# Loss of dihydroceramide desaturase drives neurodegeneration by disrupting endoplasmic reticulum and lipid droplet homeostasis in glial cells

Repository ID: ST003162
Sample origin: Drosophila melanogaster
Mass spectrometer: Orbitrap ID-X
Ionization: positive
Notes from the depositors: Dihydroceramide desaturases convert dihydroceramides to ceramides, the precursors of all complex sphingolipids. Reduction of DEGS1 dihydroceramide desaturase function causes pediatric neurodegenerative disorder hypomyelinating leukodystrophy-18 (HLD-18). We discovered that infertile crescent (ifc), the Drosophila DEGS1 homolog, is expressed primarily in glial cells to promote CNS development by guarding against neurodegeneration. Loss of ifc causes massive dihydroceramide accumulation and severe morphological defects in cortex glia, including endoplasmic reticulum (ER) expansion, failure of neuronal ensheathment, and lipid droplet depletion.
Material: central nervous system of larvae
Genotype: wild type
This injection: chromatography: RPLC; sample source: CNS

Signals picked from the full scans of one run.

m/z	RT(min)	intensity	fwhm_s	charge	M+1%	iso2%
342.915	1.32	1.3e5	3	-	-	-
626.627	1.32	1.3e5	2	-	-	-
468.746	1.32	1.3e5	2	-	-	-
444.719	1.32	1.2e5	2	-	-	-
582.666	1.32	1.2e5	2	-	-	-
589.778	1.32	1.2e5	2	-	-	-
361.960	1.32	1.1e5	3	-	-	-
640.625	1.32	1.1e5	2	-	-	-
418.746	1.32	8.9e4	2	-	-	-
391.877	1.32	7.8e4	2	-	-	-
458.786	1.33	4.2e5	2	-	-	-
586.729	1.33	3.8e5	2	-	-	-
334.837	1.33	3.4e5	3	-	-	-
520.739	1.33	3.2e5	3	-	-	-
466.749	1.33	3.0e5	2	-	-	-
576.700	1.33	2.8e5	3	-	-	-
578.697	1.33	2.7e5	2	-	-	-
452.751	1.33	2.7e5	2	-	-	-
266.850	1.33	2.7e5	3	-	-	-
264.852	1.33	2.6e5	3	-	-	-
584.732	1.33	2.6e5	3	-	-	-
406.793	1.33	2.5e5	3	-	-	-
644.687	1.33	2.5e5	2	-	-	-
588.726	1.33	2.5e5	2	-	-	-
433.093	1.33	2.4e5	4	-	-	-
448.757	1.33	2.3e5	3	-	-	-
464.752	1.33	2.3e5	3	-	-	-
408.790	1.33	2.3e5	3	-	-	-
510.710	1.33	2.3e5	2	-	-	-
299.960	1.33	2.2e5	3	-	-	-
462.780	1.33	2.2e5	3	-	-	-
438.728	1.33	2.0e5	2	-	-	-
362.785	1.33	2.0e5	3	-	-	-
360.788	1.33	2.0e5	3	-	-	-
546.690	1.33	1.9e5	2	-	-	-
566.671	1.33	1.8e5	2	-	-	-
488.731	1.33	1.8e5	2	-	-	-
714.672	1.33	1.5e5	2	-	-	-
549.010	1.33	1.4e5	3	-	-	-
574.703	1.33	1.4e5	2	-	-	-
702.646	1.33	1.4e5	2	-	-	-
544.693	1.33	1.4e5	2	-	-	-
624.630	1.33	1.3e5	2	3	68	-
642.691	1.33	1.3e5	2	-	-	-
476.705	1.33	1.3e5	2	-	-	-
704.643	1.33	1.3e5	2	-	-	-
320.933	1.33	1.2e5	2	-	-	-
480.699	1.33	1.2e5	2	-	-	-
486.734	1.33	1.2e5	2	-	-	-
650.654	1.33	1.1e5	2	-	-	-
522.711	1.33	9.9e4	2	-	-	-
512.707	1.33	9.8e4	2	-	-	-
306.823	1.33	9.4e4	3	-	-	-
346.863	1.33	9.4e4	3	-	-	-
397.911	1.33	9.4e4	2	-	-	-
316.200	1.33	9.2e4	4	-	-	-
336.834	1.33	9.0e4	3	-	-	-
310.905	1.33	8.5e4	8	-	-	-
455.869	1.33	8.2e4	2	-	-	-
357.918	1.33	7.4e4	2	-	-	-
246.868	1.34	3.7e5	4	-	-	-
220.019	1.34	3.4e5	4	-	-	-
654.716	1.34	3.0e5	3	-	-	-
530.767	1.34	3.0e5	3	-	-	-
332.840	1.34	3.0e5	3	-	-	-
598.755	1.34	3.0e5	2	-	-	-
394.793	1.34	2.9e5	3	-	-	-
516.745	1.34	2.8e5	3	-	-	-
496.763	1.34	2.8e5	2	-	-	-
722.704	1.34	2.4e5	3	-	-	-
416.822	1.34	2.4e5	3	-	-	-
652.719	1.34	2.3e5	2	-	-	-
556.718	1.34	2.3e5	3	-	-	-
258.933	1.34	2.1e5	3	-	-	-
554.721	1.34	2.1e5	3	-	-	-
712.675	1.34	2.1e5	2	-	-	-
370.817	1.34	2.1e5	3	-	-	-
498.760	1.34	2.0e5	3	-	-	-
476.778	1.34	2.0e5	3	-	-	-
472.809	1.34	2.0e5	3	-	-	-
636.656	1.34	1.9e5	2	-	-	-
474.781	1.34	1.8e5	3	-	-	-
656.714	1.34	1.8e5	3	-	-	-
646.685	1.34	1.8e5	2	-	-	-
559.039	1.34	1.6e5	3	-	-	-
790.691	1.34	1.6e5	2	-	-	-
207.972	1.34	1.5e5	5	-	-	-
780.662	1.34	1.5e5	2	-	-	-
632.738	1.34	1.5e5	2	-	-	-
486.807	1.34	1.4e5	3	-	-	-
682.665	1.34	1.2e5	2	-	-	-
534.736	1.34	1.1e5	3	-	-	-
770.634	1.34	1.1e5	2	-	-	-
627.026	1.34	1.1e5	2	-	-	-
692.693	1.34	1.1e5	2	-	-	-
286.881	1.34	1.0e5	4	-	-	-
490.728	1.34	1.0e5	2	-	-	-
465.898	1.34	1.0e5	2	-	-	-
332.887	1.34	1.0e5	6	-	-	-
292.873	1.34	9.6e4	3	-	-	-
339.952	1.34	9.5e4	3	-	-	-
228.037	1.34	9.2e4	5	-	-	-
328.853	1.34	9.2e4	5	-	-	-
210.888	1.34	8.0e4	2	-	-	-
668.714	1.34	7.3e4	2	-	-	-
664.745	1.34	4.1e5	2	-	-	-
674.774	1.34	4.0e5	3	-	-	-
232.917	1.34	4.0e5	4	-	-	-
280.092	1.34	3.5e5	2	-	-	-
448.833	1.34	3.4e5	3	-	-	-
574.779	1.34	3.4e5	3	-	-	-
662.748	1.34	3.3e5	3	-	-	-
404.821	1.34	3.0e5	3	-	-	-
564.750	1.34	2.9e5	3	-	-	-
732.733	1.34	2.8e5	3	-	-	-
290.876	1.34	2.8e5	3	-	-	-
566.747	1.34	2.8e5	3	-	-	-
742.762	1.34	2.8e5	3	-	-	-
426.851	1.34	2.7e5	3	-	-	-
506.791	1.34	2.7e5	3	1	46	70
438.804	1.34	2.6e5	3	-	-	-
314.855	1.34	2.5e5	3	-	-	-
206.055	1.34	2.4e5	5	-	-	-
540.796	1.34	2.4e5	2	-	-	-
274.881	1.34	2.3e5	3	-	-	-
730.736	1.34	2.1e5	3	-	-	-
484.810	1.34	2.1e5	3	-	-	-
576.776	1.34	2.0e5	3	-	-	-
276.878	1.34	2.0e5	3	-	-	-
608.784	1.34	1.9e5	3	-	-	-
724.511	1.34	1.8e5	3	-	-	-
666.742	1.34	1.8e5	3	-	-	-
418.819	1.34	1.7e5	3	-	-	-
782.660	1.34	1.7e5	2	-	-	-
676.771	1.34	1.7e5	2	-	-	-
552.797	1.34	1.6e5	3	-	-	-
820.778	1.34	1.6e5	2	-	-	-
798.723	1.34	1.6e5	2	-	-	-
450.830	1.34	1.6e5	3	-	-	-
720.707	1.34	1.5e5	2	-	-	-
624.706	1.34	1.5e5	2	-	-	-
440.801	1.34	1.5e5	3	-	-	-
724.701	1.34	1.5e5	2	-	-	-
428.775	1.34	1.5e5	3	-	-	-
634.735	1.34	1.5e5	2	-	-	-
858.679	1.34	1.4e5	2	-	-	-
868.707	1.34	1.4e5	2	-	-	-
544.765	1.34	1.3e5	2	-	-	-
369.311	1.34	1.2e5	4	-	-	-
272.949	1.34	1.2e5	3	-	-	-
542.768	1.34	1.2e5	2	-	-	-
734.730	1.34	1.2e5	2	-	-	-
425.215	1.34	1.2e5	3	-	-	-
554.794	1.34	1.2e5	2	-	-	-
788.694	1.34	1.2e5	2	-	-	-
701.393	1.34	1.2e5	3	-	-	-
802.717	1.34	1.1e5	2	-	-	-
372.814	1.34	1.1e5	3	-	-	-
407.940	1.34	1.1e5	2	-	-	-
558.715	1.34	1.0e5	2	-	-	-
229.202	1.34	1.0e5	3	-	-	-
770.710	1.34	1.0e5	3	-	-	-
550.825	1.34	1.0e5	3	-	-	-
792.688	1.34	1.0e5	3	-	-	-
934.698	1.34	9.2e4	2	-	-	-
348.835	1.34	9.0e4	3	-	-	-
700.725	1.34	8.9e4	2	-	-	-
944.727	1.34	8.2e4	2	-	-	-
558.763	1.34	7.7e4	2	-	-	-
613.341	1.35	3.5e5	3	1	31	-
750.793	1.35	3.5e5	3	-	-	-
740.765	1.35	3.4e5	3	-	-	-
294.939	1.35	3.1e5	3	-	-	-
684.803	1.35	3.0e5	3	-	-	-
281.994	1.35	2.6e5	4	-	-	-
800.720	1.35	2.5e5	2	-	-	-
380.845	1.35	2.4e5	3	-	-	-
657.367	1.35	2.2e5	3	-	-	-
494.838	1.35	2.2e5	3	-	-	-
269.994	1.35	2.1e5	3	-	-	-
808.752	1.35	2.1e5	2	-	-	-
284.910	1.35	2.0e5	3	-	-	-
810.749	1.35	1.9e5	2	-	-	-
504.867	1.35	1.8e5	3	-	-	-
407.189	1.35	1.8e5	4	-	-	-
642.766	1.35	1.6e5	3	-	-	-
414.850	1.35	1.6e5	3	-	-	-
878.736	1.35	1.5e5	2	-	-	-
268.962	1.35	1.4e5	3	-	-	-
866.710	1.35	1.3e5	2	-	-	-
523.062	1.35	1.2e5	2	-	-	-
936.695	1.35	1.2e5	2	-	-	-
463.927	1.35	1.1e5	2	-	-	-
778.741	1.35	1.0e5	2	-	-	-
482.836	1.35	1.0e5	6	-	-	-
475.927	1.35	1.0e5	2	-	-	-
428.848	1.35	1.0e5	2	-	-	-
518.817	1.35	9.9e4	3	-	-	-
586.805	1.35	9.9e4	3	-	-	-
788.770	1.35	9.8e4	2	-	-	-
569.068	1.35	9.7e4	3	-	-	-
285.989	1.35	9.7e4	3	-	-	-
500.804	1.35	9.2e4	2	-	-	-
417.969	1.35	9.1e4	2	-	-	-
382.842	1.35	9.1e4	2	-	-	-
358.864	1.35	8.9e4	2	-	-	-
490.776	1.35	8.8e4	3	-	-	-
702.722	1.35	8.5e4	2	-	-	-
485.956	1.35	7.9e4	2	-	-	-
838.696	1.35	7.2e4	2	-	-	-
516.820	1.35	3.7e5	3	-	-	-
319.136	1.35	3.6e5	4	-	-	-
300.905	1.35	3.4e5	4	-	-	-
626.844	1.35	2.9e5	3	-	-	-
458.862	1.35	2.8e5	3	-	-	-
584.808	1.35	2.8e5	4	-	-	-
390.874	1.35	2.6e5	3	-	-	-
266.075	1.35	2.2e5	3	-	-	-
752.790	1.35	2.1e5	3	-	-	-
818.781	1.35	2.1e5	3	-	-	-
828.809	1.35	2.0e5	3	-	-	-
363.163	1.35	2.0e5	4	-	-	-
436.880	1.35	1.9e5	3	-	-	-
652.795	1.35	1.8e5	3	-	-	-
694.832	1.35	1.8e5	2	-	-	-
886.768	1.35	1.6e5	2	-	-	-
296.009	1.35	1.6e5	3	-	-	-
214.990	1.35	1.6e5	3	-	-	-
770.851	1.35	1.5e5	2	-	-	-
876.739	1.35	1.4e5	2	-	-	-
896.797	1.35	1.3e5	2	-	-	-
309.989	1.35	1.3e5	2	-	-	-
451.215	1.35	1.2e5	4	-	-	-
888.765	1.35	1.2e5	2	-	-	-
340.259	1.35	1.2e5	3	-	-	-
644.763	1.35	1.2e5	3	-	-	-
355.058	1.35	1.1e5	3	-	-	-
954.755	1.35	1.0e5	2	-	-	-
720.782	1.35	1.0e5	3	-	-	-
618.813	1.35	9.9e4	2	-	-	-
282.978	1.35	9.5e4	2	-	-	-
768.713	1.35	9.0e4	2	-	-	-
416.801	1.35	6.8e4	3	-	-	-
760.822	1.36	3.3e5	3	-	-	-
702.864	1.36	2.9e5	3	-	-	-
526.849	1.36	2.5e5	3	-	-	-
226.045	1.36	1.9e5	4	-	-	-
594.837	1.36	1.9e5	3	-	-	-
762.820	1.36	1.0e5	2	-	-	-
341.118	1.36	9.7e4	3	-	-	-
374.858	1.36	9.6e4	3	-	-	-
562.826	1.36	9.5e4	2	-	-	-
838.838	1.36	9.0e4	2	-	-	-
245.100	1.36	8.4e4	4	-	-	-
442.846	1.36	6.8e4	3	-	-	-
552.776	1.36	6.6e4	2	-	-	-
712.751	1.36	6.2e4	2	-	-	-
358.207	1.36	5.7e4	3	-	-	-
608.385	1.37	2.7e5	5	1	29	-
210.050	1.37	2.0e5	3	-	-	-
368.872	1.37	1.3e5	3	-	-	-
640.821	1.37	1.1e5	3	-	-	-
630.792	1.37	9.9e4	3	-	-	-
494.818	1.37	9.9e4	2	-	-	-
249.061	1.37	9.9e4	3	-	-	-
562.805	1.37	9.6e4	3	-	-	-
696.438	1.37	7.9e4	5	-	-	-
496.815	1.37	7.1e4	3	-	-	-
622.761	1.37	6.4e4	2	-	-	-
338.194	1.37	2.8e5	4	-	-	-
232.897	1.37	2.7e5	3	-	-	-
275.110	1.37	2.4e5	5	-	-	-
446.888	1.37	2.3e5	3	-	-	-
436.859	1.37	2.2e5	3	-	-	-
504.846	1.37	1.7e5	3	-	-	-
572.834	1.37	1.4e5	3	-	-	-
582.863	1.37	1.3e5	3	-	-	-
336.016	1.37	1.1e5	3	-	-	-
650.850	1.37	8.0e4	2	-	-	-
564.802	1.37	6.9e4	2	-	-	-
708.808	1.37	6.7e4	3	-	-	-
346.025	1.37	6.4e4	2	-	-	-
370.869	1.37	5.8e4	3	-	-	-
698.780	1.37	5.5e4	2	-	-	-
574.831	1.37	5.3e4	2	-	-	-
312.041	1.37	5.2e4	2	-	-	-
564.359	1.38	4.0e5	5	1	26	-
378.900	1.38	1.6e5	3	-	-	-
514.875	1.38	1.5e5	3	-	-	-
652.411	1.38	1.4e5	6	1	38	-
629.401	1.38	1.1e5	3	-	-	-
673.341	1.38	1.1e5	5	-	-	-
338.861	1.38	1.1e5	3	-	-	-
317.210	1.38	9.0e4	2	-	-	-
428.827	1.38	8.6e4	3	-	-	-
438.856	1.38	8.3e4	2	-	-	-
238.863	1.38	7.0e4	3	-	-	-
260.845	1.38	6.8e4	2	-	-	-
643.417	1.38	6.4e4	3	-	-	-
717.367	1.38	6.0e4	3	-	-	-
402.233	1.38	6.0e4	3	-	-	-
310.913	1.38	5.4e4	3	-	-	-
464.807	1.38	5.2e4	2	-	-	-
474.836	1.38	5.1e4	3	-	-	-
541.262	1.39	4.2e5	5	-	-	-
585.288	1.39	3.1e5	6	1	27	-
257.100	1.39	1.0e5	3	-	-	-
335.168	1.39	1.0e5	3	-	-	-
216.123	1.39	9.8e4	4	-	-	-
231.084	1.39	9.7e4	3	-	-	-
274.201	1.39	8.9e4	4	-	-	-
415.254	1.39	7.7e4	5	-	-	-
450.019	1.39	6.9e4	5	-	-	-
202.886	1.39	6.3e4	3	-	-	-
367.155	1.39	5.7e4	4	-	-	-
629.315	1.39	1.9e5	5	1	31	-
270.978	1.39	1.7e5	3	-	-	-
371.228	1.39	1.6e5	4	-	-	-
301.126	1.39	1.1e5	4	-	-	-
244.191	1.39	9.9e4	5	-	-	-
262.138	1.39	8.1e4	3	-	-	-
270.873	1.39	6.8e4	4	-	-	-
474.940	1.39	6.0e4	2	-	-	-
316.879	1.39	5.3e4	3	-	-	-
344.228	1.40	3.6e5	4	1	19	-
300.202	1.40	3.3e5	3	1	13	-
327.201	1.40	2.0e5	4	1	12	-
291.142	1.40	1.4e5	3	-	-	-
247.115	1.40	7.9e4	4	-	-	-
216.015	1.40	7.9e4	6	-	-	-
224.907	1.40	6.2e4	4	-	-	-
335.110	1.40	6.1e4	5	-	-	-
360.219	1.40	5.7e4	2	-	-	-
379.137	1.40	5.3e4	4	-	-	-
298.097	1.40	5.0e4	4	-	-	-
317.138	1.40	4.9e4	2	-	-	-
287.127	1.41	1.7e5	3	-	-	-
260.115	1.41	9.4e4	3	-	-	-
542.266	1.41	9.0e4	5	-	-	-
256.175	1.41	8.6e4	4	-	-	-
395.168	1.41	4.9e4	6	-	-	-
284.207	1.41	3.7e5	11	-	-	-
307.115	1.41	6.2e4	6	-	-	-
351.142	1.41	6.1e4	6	-	-	-
240.181	1.42	2.8e5	8	1	12	-
280.873	1.42	6.8e4	9	-	-	-
258.891	1.42	6.9e4	11	-	-	-
428.037	1.46	1.3e5	49	-	-	-
441.189	1.46	4.9e4	6	-	-	-
255.085	1.47	1.4e5	11	-	-	-
259.115	1.47	5.3e4	12	-	-	-
231.120	1.48	9.2e4	9	-	-	-
303.141	1.48	5.7e4	11	-	-	-
260.186	1.48	4.8e4	6	-	-	-
303.120	1.48	2.1e5	6	-	-	-
637.346	1.48	1.4e5	3	1	32	-
236.909	1.48	1.0e5	11	-	-	-
247.094	1.48	9.4e4	6	-	-	-
257.199	1.48	6.0e4	4	-	-	-
533.359	1.49	2.5e5	5	1	28	-
499.401	1.49	2.4e5	7	1	45	-
467.348	1.49	1.0e5	5	1	29	-
335.147	1.49	8.4e4	6	-	-	-
282.191	1.49	6.0e4	8	-	-	-
369.767	1.49	1.5e5	5	2	31	-
314.233	1.49	9.7e4	7	1	20	-
515.396	1.49	8.0e4	6	-	-	-
372.220	1.49	4.8e4	6	-	-	-
291.120	1.50	2.7e5	6	-	-	-
513.390	1.50	2.7e5	4	1	29	-
356.270	1.50	2.4e5	8	1	26	-
233.097	1.50	1.6e5	6	-	-	-
463.801	1.50	1.3e5	8	2	58	-
319.115	1.50	1.1e5	6	-	-	-
275.089	1.50	5.8e4	6	-	-	-
285.210	1.50	5.0e4	11	-	-	-
289.162	1.51	3.2e5	7	1	14	-
504.348	1.51	2.6e5	8	2	66	-
556.367	1.51	2.6e5	6	1	21	-
566.344	1.51	1.5e5	5	2	70	-
275.147	1.51	1.4e5	8	-	-	-
245.136	1.51	1.3e5	7	-	-	-
349.162	1.51	1.3e5	6	1	18	-
336.568	1.51	1.0e5	4	3	49	-
272.258	1.51	5.3e4	7	-	-	-
322.212	1.51	5.2e4	4	-	-	-
210.222	1.51	5.1e4	7	-	-	-
483.343	1.51	4.8e4	6	-	-	-
278.186	1.51	2.3e5	6	2	32	-
793.543	1.51	1.4e5	6	1	45	15
743.433	1.51	1.1e5	6	-	-	-
346.295	1.51	9.8e4	6	1	21	-
244.227	1.51	8.8e4	12	-	-	-
583.395	1.51	4.8e4	6	1	44	-
1052.718	1.52	2.2e5	6	-	-	-
456.793	1.52	9.0e4	6	-	-	-
912.579	1.52	5.5e4	5	-	-	-
342.264	1.52	5.5e4	6	-	-	-
232.103	1.53	2.2e5	6	-	-	-
243.120	1.53	1.8e5	7	-	-	-
